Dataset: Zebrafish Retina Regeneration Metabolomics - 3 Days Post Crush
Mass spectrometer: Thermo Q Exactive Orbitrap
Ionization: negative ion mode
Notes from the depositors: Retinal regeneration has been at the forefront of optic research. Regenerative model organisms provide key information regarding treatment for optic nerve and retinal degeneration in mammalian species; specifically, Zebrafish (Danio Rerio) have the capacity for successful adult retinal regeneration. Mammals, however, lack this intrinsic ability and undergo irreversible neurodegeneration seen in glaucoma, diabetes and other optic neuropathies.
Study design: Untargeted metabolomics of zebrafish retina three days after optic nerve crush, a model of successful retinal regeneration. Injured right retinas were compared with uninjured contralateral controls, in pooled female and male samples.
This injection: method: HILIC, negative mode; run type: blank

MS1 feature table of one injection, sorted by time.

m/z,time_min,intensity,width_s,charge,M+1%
234.983,6.99,2.9e4,16,-,-
202.120,6.99,2.7e4,15,-,-
334.939,7.01,1.5e5,115,-,-
257.961,7.01,4.3e4,138,-,-
258.978,7.01,2.7e4,9,-,-
310.957,7.02,2.0e5,151,-,-
349.864,7.02,1.5e5,168,-,-
394.906,7.02,4.4e4,48,-,-
368.818,7.02,2.2e4,6,-,-
256.962,7.04,1.9e5,81,-,-
315.928,7.04,1.1e5,110,-,-
313.899,7.04,1.0e5,120,-,-
427.842,7.04,7.4e4,87,-,-
210.939,7.04,4.2e4,160,-,-
390.915,7.04,3.6e4,90,-,-
514.837,7.04,2.8e4,35,-,-
452.873,7.06,6.0e4,90,-,-
372.874,7.06,5.4e4,102,-,-
426.790,7.06,5.1e4,94,-,-
214.969,7.06,4.0e4,187,-,-
232.920,7.06,3.8e4,27,-,-
408.871,7.06,3.1e4,27,-,-
371.901,7.08,1.3e5,199,-,-
188.962,7.08,3.8e4,26,-,-
450.822,7.08,3.8e4,10,-,-
258.958,7.08,2.3e4,9,-,-
129.019,7.09,1.0e5,182,-,-
269.249,7.09,2.7e4,6,-,-
134.024,7.09,2.5e4,6,-,-
160.937,7.11,8.1e4,29,-,-
99.008,7.11,8.0e4,12,-,-
294.180,7.11,3.6e4,177,-,-
332.851,7.11,3.4e4,126,-,-
234.959,7.11,2.8e4,7,-,-
287.912,7.13,1.6e5,146,-,-
172.953,7.13,3.8e4,6,-,-
133.076,7.13,3.1e4,26,-,-
143.034,7.13,2.9e4,5,-,-
125.035,7.15,3.4e4,20,-,-
252.925,7.15,2.8e4,16,-,-
316.983,7.15,2.7e4,7,-,-
233.929,7.15,2.4e4,14,-,-
135.029,7.16,9.3e4,204,-,-
172.961,7.16,3.6e4,18,-,-
526.804,7.16,2.9e4,16,-,-
159.893,7.16,2.7e4,5,-,-
399.981,7.16,2.5e4,15,-,-
190.986,7.16,2.3e4,12,-,-
147.029,7.20,7.0e4,65,-,-
147.049,7.20,3.3e4,10,-,-
236.919,7.20,3.0e4,8,-,-
168.028,7.20,2.9e4,7,-,-
156.998,7.22,1.9e5,316,-,-
102.055,7.22,3.5e4,15,-,-
389.857,7.22,3.2e4,47,-,-
99.925,7.23,1.2e5,16,-,-
310.894,7.23,3.3e4,86,-,-
586.771,7.23,3.0e4,22,-,-
136.040,7.23,2.7e4,25,-,-
508.814,7.25,1.2e5,108,-,-
116.915,7.25,3.7e4,6,-,-
450.822,7.25,3.0e4,9,-,-
139.051,7.25,2.9e4,16,-,-
314.874,7.25,2.5e4,12,-,-
99.008,7.29,6.4e4,5,-,-
295.921,7.29,3.9e4,97,-,-
155.004,7.29,3.8e4,9,-,-
316.848,7.29,3.3e4,13,-,-
179.997,7.29,2.7e4,32,-,-
426.127,7.29,2.7e4,15,-,-
259.972,7.30,5.4e4,158,-,-
309.103,7.30,4.2e4,67,-,-
269.249,7.30,2.9e4,8,-,-
126.019,7.30,2.8e4,49,-,-
312.907,7.32,1.3e5,118,-,-
172.961,7.32,4.3e4,26,-,-
314.897,7.32,4.0e4,104,-,-
236.066,7.32,3.4e4,20,-,-
78.918,7.32,3.4e4,24,-,-
119.036,7.34,3.0e4,20,-,-
211.170,7.34,2.7e4,19,-,-
156.894,7.36,3.1e4,18,-,-
313.907,7.36,2.6e4,6,-,-
316.926,7.37,3.3e4,24,-,-
71.013,7.37,3.2e4,99,-,-
392.966,7.37,2.8e4,20,-,-
442.868,7.39,4.1e4,121,-,-
87.019,7.39,3.4e4,317,-,-
193.911,7.39,2.8e4,13,-,-
172.954,7.41,4.3e4,47,-,-
449.825,7.41,3.3e4,83,-,-
234.983,7.41,2.8e4,73,-,-
366.823,7.43,4.3e4,148,-,-
157.050,7.43,3.2e4,48,-,-
428.785,7.43,2.9e4,18,-,-
288.917,7.43,2.5e4,8,-,-
99.008,7.44,7.5e4,14,-,-
132.953,7.44,5.2e4,8,-,-
135.019,7.44,3.0e4,42,-,-
144.020,7.44,2.8e4,10,-,-
